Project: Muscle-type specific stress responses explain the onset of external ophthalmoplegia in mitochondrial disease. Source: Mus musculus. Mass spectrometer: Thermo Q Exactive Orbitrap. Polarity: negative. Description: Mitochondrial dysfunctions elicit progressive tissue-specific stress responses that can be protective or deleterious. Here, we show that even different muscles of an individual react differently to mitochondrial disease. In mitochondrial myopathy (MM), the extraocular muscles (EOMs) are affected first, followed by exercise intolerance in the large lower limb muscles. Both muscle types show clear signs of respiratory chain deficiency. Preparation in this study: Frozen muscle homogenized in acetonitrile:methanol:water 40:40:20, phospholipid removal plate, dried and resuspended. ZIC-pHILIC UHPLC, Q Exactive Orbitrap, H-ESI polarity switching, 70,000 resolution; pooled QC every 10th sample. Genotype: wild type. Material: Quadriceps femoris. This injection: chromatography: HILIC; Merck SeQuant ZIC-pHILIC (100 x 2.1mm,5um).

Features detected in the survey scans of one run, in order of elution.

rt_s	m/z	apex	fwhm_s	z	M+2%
4	61.005	7.8e6	5	-	-
9	143.108	3.9e5	28	-	-
13	86.000	2.6e5	10	-	-
14	121.041	3.0e5	14	-	-
20	60.981	7.2e6	6	-	-
25	75.009	2.5e5	16	-	-
28	85.030	2.6e5	7	-	-
32	61.044	8.5e5	14	-	-
34	60.007	4.6e5	35	-	-
34	101.061	3.8e5	42	-	-
38	121.041	2.6e5	11	-	-
42	61.006	6.8e6	6	-	-
43	135.971	2.5e5	8	-	-
48	256.236	3.2e5	26	-	-
50	59.014	2.7e6	25	-	-
50	163.061	2.3e5	8	-	-
56	61.006	8.1e6	6	-	-
56	112.052	8.2e5	58	-	-
57	75.009	3.5e5	23	-	-
61	60.010	8.4e5	8	-	-
65	59.014	2.8e6	11	-	-
68	61.012	6.6e5	5	-	-
71	60.955	4.2e5	22	-	-
71	87.009	3.3e5	7	-	-
74	121.041	3.5e5	10	-	-
75	163.061	4.0e5	18	-	-
81	60.022	4.1e5	5	-	-
81	85.030	3.3e5	51	-	-
81	87.009	3.0e5	7	-	-
83	121.030	4.4e5	31	-	-
84	61.044	8.5e5	5	-	-
84	60.942	8.1e5	15	-	-
84	135.971	3.3e5	39	-	-
86	116.072	2.9e5	16	-	-
89	80.965	4.6e5	7	-	-
89	91.022	4.5e5	34	-	-
90	101.061	3.3e5	41	-	-
91	75.009	2.8e5	7	-	-
92	100.986	5.0e5	50	-	-
92	91.669	1.9e5	17	-	-
